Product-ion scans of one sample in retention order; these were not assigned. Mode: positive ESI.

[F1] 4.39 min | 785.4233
111.044 1
133.087 4
134.088 1
155.071 1
174.091 1
177.113 2
178.119 1
180.104 1
229.155 2
351.171 1
378.150 1
397.178 3
443.259 1
599.234 1
655.359 1
764.419 1
783.315 1
785.424 100

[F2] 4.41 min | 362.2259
102.069 47
111.075 16
115.080 14
117.069 14
124.080 23
133.086 100
136.075 18
150.093 29
157.101 17
176.109 25
177.112 45
180.103 21
199.153 26
200.128 16
202.122 16
284.200 16
346.188 14
360.314 18

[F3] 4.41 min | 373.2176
102.070 36
120.081 11
124.078 22
130.069 12
133.087 100
134.092 10
136.079 12
144.080 13
148.081 13
177.114 52
178.116 22
194.084 12
201.128 12
221.138 15
271.149 28
331.172 11
348.261 12
371.198 41

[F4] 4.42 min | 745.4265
133.088 1
134.092 1
155.075 1
177.111 1
180.104 1
742.402 1
745.427 100

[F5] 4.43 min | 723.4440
131.071 21
133.089 100
175.098 15
177.113 52
180.100 37
197.131 18
205.089 15
209.129 16
221.135 17
235.112 14
261.160 15
284.205 15
287.174 18
289.089 14
293.185 20
339.165 20
709.466 16
721.286 16

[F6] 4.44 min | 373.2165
110.071 60
120.081 75
126.093 82
129.067 67
133.086 79
150.068 54
166.088 77
170.062 68
177.114 82
180.102 97
204.081 54
217.132 57
229.136 57
237.118 56
263.142 100
299.130 64
311.105 64
371.199 70

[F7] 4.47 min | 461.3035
110.072 13
120.081 15
122.062 10
126.094 10
129.101 12
134.065 10
136.079 10
150.058 10
156.072 10
166.087 100
167.088 17
180.102 28
274.093 26
275.096 9
295.101 14
303.133 14
399.166 14
461.307 15

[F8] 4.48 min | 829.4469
110.075 1
133.086 1
141.059 1
141.108 1
173.087 1
180.105 1
183.145 1
194.091 1
207.067 1
215.101 1
215.138 1
229.154 1
235.108 1
315.134 1
376.142 1
397.182 1
513.220 1
829.448 100

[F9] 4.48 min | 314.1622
107.050 38
126.092 100
133.066 50
145.064 22
161.061 37
179.070 15
180.102 13
187.078 13
194.120 16
196.134 28
208.136 21
211.078 16
224.132 11
236.130 30
237.130 14
250.141 13
263.109 19
296.144 12

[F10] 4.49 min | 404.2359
133.088 100
144.079 49
161.066 23
177.113 71
180.106 50
183.079 27
189.045 34
196.084 23
207.054 56
218.102 47
221.136 34
233.072 43
240.113 34
251.083 46
259.091 34
277.096 63
381.196 62
381.705 33

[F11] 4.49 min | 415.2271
126.092 22
127.090 32
130.065 20
132.081 25
133.086 33
142.063 21
143.116 35
144.082 42
159.090 39
170.061 34
180.104 100
205.089 20
227.216 30
258.165 27
272.180 26
286.153 28
301.156 22
305.192 26

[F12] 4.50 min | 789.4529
133.087 1
155.073 1
177.111 1
786.428 1
789.453 100

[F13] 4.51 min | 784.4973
131.072 9
133.087 100
134.089 10
175.098 13
177.112 66
178.117 6
219.122 6
221.140 15
265.165 9
309.192 8
353.223 5
441.276 6
767.471 26
768.472 8
784.497 24

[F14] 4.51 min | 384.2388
102.068 43
118.088 14
123.045 18
124.081 28
133.086 100
144.081 70
146.095 26
168.103 21
175.125 14
177.113 40
180.103 70
181.107 21
191.069 17
193.040 15
205.047 14
223.155 15
260.129 26
314.136 14

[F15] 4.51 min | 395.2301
117.069 5
118.066 14
126.092 6
133.087 13
144.081 6
150.093 5
164.073 10
177.115 6
180.103 21
190.088 40
198.090 5
212.109 10
241.101 5
259.111 5
272.130 100
273.131 16
351.172 46
352.177 8

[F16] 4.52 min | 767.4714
133.087 100
136.076 42
147.083 20
155.071 23
164.070 27
177.113 57
180.103 53
182.084 64
199.140 24
226.124 21
259.109 19
284.141 21
287.131 20
368.151 20
388.189 31
403.200 25
566.268 23
574.224 20

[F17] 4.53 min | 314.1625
98.098 10
107.049 14
126.092 100
145.066 12
152.111 10
154.068 10
178.086 16
194.120 28
195.125 10
196.135 25
208.134 25
224.130 17
235.077 11
236.129 37
250.144 21
258.138 11
278.139 15
296.152 15

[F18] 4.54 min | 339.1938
126.092 4
136.077 53
137.080 5
164.072 100
165.075 6
182.082 15

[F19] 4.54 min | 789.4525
124.070 3
126.096 4
141.056 5
155.071 11
173.083 3
180.100 5
187.145 3
217.113 3
229.155 3
299.125 3
305.191 4
361.167 4
484.263 3
786.288 3
787.310 3
787.370 3
787.387 4
789.455 100

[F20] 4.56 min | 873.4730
120.083 2
133.088 3
155.071 4
159.070 2
159.100 1
168.102 2
173.082 1
177.113 2
180.103 4
181.107 2
182.082 2
187.104 1
191.088 1
229.159 2
272.132 1
305.182 1
449.161 1
873.476 100

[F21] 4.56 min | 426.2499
99.047 40
120.083 27
129.056 24
133.086 55
144.080 37
155.071 40
166.086 33
175.095 28
180.105 100
181.106 40
190.089 38
212.111 31
241.131 25
265.160 27
273.123 31
285.126 24
403.214 29
424.179 34

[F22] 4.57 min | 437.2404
99.048 25
120.050 24
133.087 26
138.089 22
144.080 30
161.096 23
180.105 100
221.136 25
287.081 22
293.198 22
295.149 49
347.165 23
349.183 26
391.197 41
393.210 41
400.098 34
419.238 31
435.221 25

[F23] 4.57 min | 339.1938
136.077 52
137.079 6
164.072 100
165.075 12
182.083 22

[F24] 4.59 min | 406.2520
102.069 30
116.068 7
120.082 13
124.081 19
130.087 10
133.087 63
166.091 15
177.113 19
178.129 7
180.101 100
189.089 7
204.105 7
206.085 9
206.114 11
224.095 12
236.127 8
261.103 31
302.129 7

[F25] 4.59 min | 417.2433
102.069 22
120.082 14
124.078 15
126.093 11
130.067 21
133.086 77
144.077 39
146.087 11
159.092 54
166.091 19
170.061 20
177.114 56
180.103 100
187.085 13
198.130 13
200.142 10
254.078 11
255.155 22

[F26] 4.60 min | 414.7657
102.071 26
120.080 24
125.077 17
130.065 23
132.082 27
133.086 100
143.117 17
144.078 24
155.099 18
157.099 18
159.094 51
170.061 17
177.112 44
180.103 48
195.119 21
234.110 22
255.150 23
288.125 17

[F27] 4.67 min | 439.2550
102.070 16
111.070 16
120.079 17
133.086 100
144.078 52
166.089 30
177.112 69
180.102 59
192.105 16
285.086 21
287.109 16
299.146 20
303.096 18
317.155 29
406.178 42
424.189 27
437.208 19
439.252 17

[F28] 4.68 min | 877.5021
133.086 4
136.080 1
164.071 1
177.116 3
180.101 4
182.079 2
243.125 1
303.128 1
305.188 4
306.185 1
355.166 1
584.324 1
873.496 1
874.402 1
874.466 2
875.315 2
875.482 2
877.503 100

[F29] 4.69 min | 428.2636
120.081 18
130.066 11
130.087 13
133.088 35
134.090 13
136.078 11
140.114 10
147.043 17
164.071 11
177.112 14
180.102 100
181.109 16
200.083 12
226.098 14
244.114 14
289.131 12
303.175 13
305.158 11

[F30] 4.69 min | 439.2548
110.073 43
116.072 44
120.081 54
133.088 60
138.095 32
144.077 43
156.076 62
162.093 100
177.114 60
180.101 73
181.105 33
284.125 36
285.085 32
295.102 29
303.095 36
317.151 43
406.180 79
424.191 69

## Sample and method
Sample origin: Homo sapiens
Acquired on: maXis
Study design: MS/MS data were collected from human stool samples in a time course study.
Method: maXis instrument, MS/MS
Material: stool
Data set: Human Stool Study from Human Stool
MassIVE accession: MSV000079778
